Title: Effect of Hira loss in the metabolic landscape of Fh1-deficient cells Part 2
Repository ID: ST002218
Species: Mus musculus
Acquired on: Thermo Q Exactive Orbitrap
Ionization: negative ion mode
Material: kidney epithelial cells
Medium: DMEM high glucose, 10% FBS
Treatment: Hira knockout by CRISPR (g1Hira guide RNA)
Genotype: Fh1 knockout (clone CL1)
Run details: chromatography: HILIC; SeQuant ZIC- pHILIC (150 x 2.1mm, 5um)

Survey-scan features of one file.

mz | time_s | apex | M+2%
319.077 | 292 | 1.1e6 | 9
359.132 | 292 | 6.0e5 | 11
173.057 | 292 | 3.2e5 | -
377.143 | 292 | 2.2e5 | -
233.022 | 292 | 2.1e5 | -
115.921 | 292 | 1.5e5 | -
268.003 | 292 | 1.1e5 | -
203.068 | 293 | 1.3e6 | -
219.099 | 293 | 5.0e5 | -
100.041 | 293 | 3.7e5 | -
297.095 | 293 | 3.5e5 | -
188.093 | 293 | 2.0e5 | -
207.045 | 293 | 1.2e5 | -
530.165 | 293 | 1.2e5 | -
490.110 | 293 | 1.2e5 | -
404.188 | 294 | 1.1e6 | -
322.009 | 294 | 4.8e5 | 11
164.039 | 294 | 1.8e5 | -
170.082 | 294 | 1.2e5 | -
149.041 | 294 | 1.0e5 | -
219.187 | 296 | 1.3e5 | -
227.093 | 296 | 9.8e4 | -
148.041 | 297 | 1.1e6 | -
73.030 | 297 | 6.0e5 | -
149.043 | 297 | 2.4e5 | -
310.130 | 297 | 1.2e5 | -
152.072 | 297 | 9.9e4 | -
155.046 | 300 | 1.5e5 | -
121.051 | 301 | 8.9e5 | -
219.164 | 301 | 1.3e5 | -
93.019 | 301 | 1.3e5 | -
294.180 | 301 | 1.1e5 | -
374.116 | 302 | 2.6e5 | -
369.134 | 302 | 2.6e5 | -
139.007 | 302 | 1.2e5 | -
115.040 | 303 | 4.0e5 | -
116.929 | 306 | 2.7e5 | -
128.072 | 306 | 1.3e5 | -
444.200 | 306 | 1.2e5 | -
121.030 | 307 | 1.1e6 | -
226.084 | 307 | 1.7e5 | -
170.997 | 308 | 1.2e6 | -
115.004 | 308 | 8.4e5 | -
225.055 | 308 | 3.3e5 | -
215.067 | 308 | 1.1e5 | -
367.118 | 308 | 9.8e4 | -
113.036 | 310 | 5.6e5 | -
239.060 | 311 | 2.3e5 | -
225.100 | 311 | 1.2e5 | -
851.332 | 312 | 1.3e5 | -
157.025 | 313 | 1.3e6 | -
640.243 | 313 | 7.1e5 | -
87.009 | 313 | 4.8e5 | -
655.228 | 313 | 2.6e5 | -
274.105 | 313 | 1.8e5 | -
285.094 | 313 | 1.5e5 | -
244.119 | 313 | 1.1e5 | -
445.129 | 313 | 1.1e5 | -
113.036 | 315 | 6.0e5 | -
377.048 | 315 | 3.5e5 | -
116.051 | 315 | 3.2e5 | -
625.259 | 315 | 3.0e5 | -
256.094 | 315 | 2.9e5 | -
323.042 | 315 | 1.5e5 | -
301.060 | 315 | 1.5e5 | -
173.082 | 315 | 1.1e5 | -
306.077 | 316 | 3.0e5 | -
866.316 | 316 | 1.5e5 | -
204.080 | 316 | 1.5e5 | -
458.215 | 316 | 1.1e5 | -
142.066 | 316 | 1.1e5 | -
194.906 | 316 | 1.1e5 | -
203.091 | 317 | 1.3e5 | -
225.065 | 318 | 5.9e5 | -
80.965 | 318 | 3.0e5 | -
424.173 | 318 | 3.0e5 | -
641.246 | 318 | 2.4e5 | -
259.130 | 318 | 1.2e5 | -
85.030 | 320 | 6.5e5 | -
255.110 | 320 | 1.3e5 | -
288.061 | 320 | 1.3e5 | -
451.137 | 320 | 1.1e5 | -
378.116 | 320 | 1.0e5 | -
137.036 | 320 | 9.9e4 | -
534.130 | 320 | 9.8e4 | -
159.066 | 326 | 1.2e5 | -
265.057 | 327 | 1.1e5 | -
389.159 | 328 | 1.9e5 | -
85.030 | 330 | 5.6e5 | -
309.059 | 330 | 1.8e5 | -
392.127 | 332 | 1.5e5 | -
242.078 | 332 | 1.5e5 | -
124.122 | 335 | 4.1e5 | -
152.996 | 337 | 1.9e5 | -
85.030 | 339 | 5.7e5 | -
106.041 | 341 | 2.1e5 | -
83.025 | 341 | 1.0e5 | -
98.025 | 342 | 6.3e5 | -
113.036 | 342 | 5.4e5 | -
146.025 | 342 | 2.0e5 | -
180.034 | 344 | 5.9e5 | -
73.030 | 344 | 5.8e5 | -
153.031 | 344 | 1.1e5 | -
146.082 | 345 | 4.6e5 | -
85.030 | 347 | 5.8e5 | -
123.902 | 347 | 1.3e5 | -
239.130 | 347 | 1.1e5 | -
283.079 | 351 | 3.3e5 | -
87.009 | 352 | 4.7e5 | -
206.067 | 352 | 2.2e5 | -
116.067 | 352 | 1.8e5 | -
244.066 | 352 | 1.8e5 | -
116.068 | 352 | 1.5e5 | -
98.025 | 354 | 6.3e5 | -
116.080 | 354 | 2.3e5 | -
73.030 | 355 | 6.1e5 | -
256.060 | 355 | 1.4e5 | -
116.058 | 356 | 1.4e5 | -
328.156 | 356 | 1.2e5 | -
222.098 | 358 | 2.4e5 | -
390.189 | 358 | 1.7e5 | -
307.167 | 358 | 1.3e5 | -
116.065 | 358 | 1.2e5 | -
116.077 | 358 | 1.2e5 | -
225.100 | 358 | 1.1e5 | -
233.078 | 359 | 6.1e5 | -
206.047 | 359 | 3.7e5 | -
116.076 | 359 | 2.6e5 | -
116.080 | 359 | 2.2e5 | -
355.098 | 359 | 1.8e5 | -
143.046 | 360 | 2.9e5 | -
116.067 | 360 | 2.7e5 | -
226.109 | 360 | 2.1e5 | -
117.069 | 360 | 1.6e5 | -
144.067 | 360 | 1.4e5 | -
133.087 | 360 | 1.3e5 | -
467.184 | 360 | 1.2e5 | -
343.064 | 360 | 9.9e4 | -
403.184 | 361 | 1.3e5 | -
269.055 | 363 | 1.5e5 | -
98.025 | 364 | 6.8e5 | -
296.074 | 364 | 4.0e5 | -
215.047 | 364 | 1.2e5 | -
123.116 | 365 | 2.2e5 | -
172.958 | 365 | 2.1e5 | -
313.005 | 365 | 9.8e4 | -
175.072 | 366 | 3.2e5 | -
116.075 | 366 | 2.3e5 | -
156.067 | 366 | 2.1e5 | -
386.183 | 366 | 2.0e5 | -
260.129 | 366 | 1.3e5 | -
149.046 | 366 | 1.2e5 | -
115.921 | 366 | 1.2e5 | -
381.204 | 368 | 2.8e5 | -
201.077 | 368 | 1.7e5 | -
127.077 | 369 | 2.6e5 | -
168.078 | 369 | 1.4e5 | -
85.030 | 370 | 5.6e5 | -
377.143 | 370 | 3.2e5 | -
250.037 | 370 | 2.0e5 | -
116.068 | 370 | 1.4e5 | -
144.030 | 370 | 1.1e5 | -
118.051 | 371 | 2.5e5 | -
272.019 | 374 | 1.1e5 | -
112.052 | 375 | 4.8e5 | -
164.035 | 375 | 1.6e5 | -
171.078 | 375 | 1.3e5 | -
80.917 | 376 | 3.0e5 | -
205.083 | 376 | 2.1e5 | -
268.140 | 376 | 1.1e5 | -
145.062 | 378 | 2.6e5 | -
187.038 | 378 | 1.4e5 | -
214.057 | 379 | 1.4e5 | -
87.009 | 380 | 4.9e5 | -
321.167 | 380 | 4.3e5 | -
103.999 | 380 | 4.0e5 | -
78.919 | 381 | 4.3e5 | -
173.043 | 381 | 1.5e5 | -
280.104 | 381 | 1.1e5 | -
129.092 | 383 | 1.3e6 | -
362.150 | 383 | 1.8e5 | -
389.194 | 384 | 2.6e5 | -
80.917 | 385 | 5.9e5 | -
311.116 | 385 | 3.6e5 | -
266.125 | 385 | 1.7e5 | -
78.919 | 388 | 6.8e5 | -
85.030 | 389 | 5.8e5 | -
117.019 | 389 | 4.5e5 | -
87.009 | 389 | 4.3e5 | -
294.088 | 389 | 9.9e4 | -
230.987 | 390 | 8.2e5 | 98
295.084 | 393 | 3.6e5 | -
244.171 | 394 | 1.0e5 | -
98.025 | 397 | 6.2e5 | -
169.850 | 397 | 1.5e5 | -
167.852 | 397 | 1.0e5 | -
267.963 | 398 | 1.0e5 | -
222.765 | 400 | 1.0e5 | -
85.030 | 402 | 6.8e5 | -
73.030 | 402 | 6.1e5 | -
